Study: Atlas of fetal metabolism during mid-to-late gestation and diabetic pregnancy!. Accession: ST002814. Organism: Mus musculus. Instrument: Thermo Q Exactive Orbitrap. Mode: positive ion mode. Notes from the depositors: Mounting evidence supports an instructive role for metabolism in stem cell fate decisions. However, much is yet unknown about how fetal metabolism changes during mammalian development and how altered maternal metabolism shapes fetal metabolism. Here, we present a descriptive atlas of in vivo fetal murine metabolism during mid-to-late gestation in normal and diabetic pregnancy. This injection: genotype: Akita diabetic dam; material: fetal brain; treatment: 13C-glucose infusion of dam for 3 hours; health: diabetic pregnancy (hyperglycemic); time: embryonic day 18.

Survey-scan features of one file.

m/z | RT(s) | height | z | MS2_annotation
191.102 | 746 | 2.0e5 | 1 |
344.058 | 749 | 1.5e6 | 1 | C11H15NNaO10+
104.071 | 749 | 7.8e5 | - | C4H10NO2+
665.127 | 749 | 7.4e5 | 1 |
555.145 | 749 | 2.7e5 | 1 |
147.094 | 749 | 2.7e5 | 1 |
360.032 | 749 | 2.6e5 | 1 |
147.107 | 749 | 2.2e5 | - |
246.181 | 756 | 2.8e6 | 1 | C11H24N3O3+
147.159 | 756 | 2.6e5 | - |
234.077 | 759 | 4.4e5 | 1 |
175.056 | 775 | 2.2e5 | 1 |
175.119 | 778 | 2.5e7 | 1 | Arginine, C6H14N4O2 [M+H]+
176.116 | 782 | 3.6e5 | 1 |
197.101 | 782 | 3.0e5 | 1 | C6H14N4NaO2+
175.058 | 782 | 2.5e5 | 1 |
175.144 | 788 | 2.0e5 | 1 |
137.071 | 795 | 3.0e5 | 1 | C7H9N2O+
189.134 | 815 | 2.8e6 | 1 | Homoarginine, C7H16N4O2 [M+H]+
257.932 | 829 | 2.5e5 | - |
171.149 | 893 | 2.4e5 | - |
171.149 | 976 | 2.4e5 | - |
171.149 | 1080 | 2.5e5 | - |
168.946 | 1087 | 1.2e6 | - |
128.953 | 1097 | 3.5e6 | 1 |
168.946 | 1097 | 1.7e6 | 1 |
234.917 | 1097 | 6.6e5 | 1 |
296.917 | 1097 | 4.0e5 | 1 |
274.909 | 1097 | 3.3e5 | 1 |
318.899 | 1097 | 2.9e5 | 1 |
106.972 | 1097 | 2.6e5 | - |
274.935 | 1097 | 2.2e5 | 1 |
380.899 | 1097 | 2.0e5 | 1 |
184.920 | 1111 | 4.5e5 | - |
144.927 | 1114 | 1.9e6 | 1 |
94.930 | 1118 | 6.2e5 | - |
200.893 | 1121 | 3.6e5 | - |
176.875 | 1124 | 3.5e6 | - |
78.956 | 1124 | 5.2e5 | - |
160.901 | 1128 | 3.2e6 | 1 |
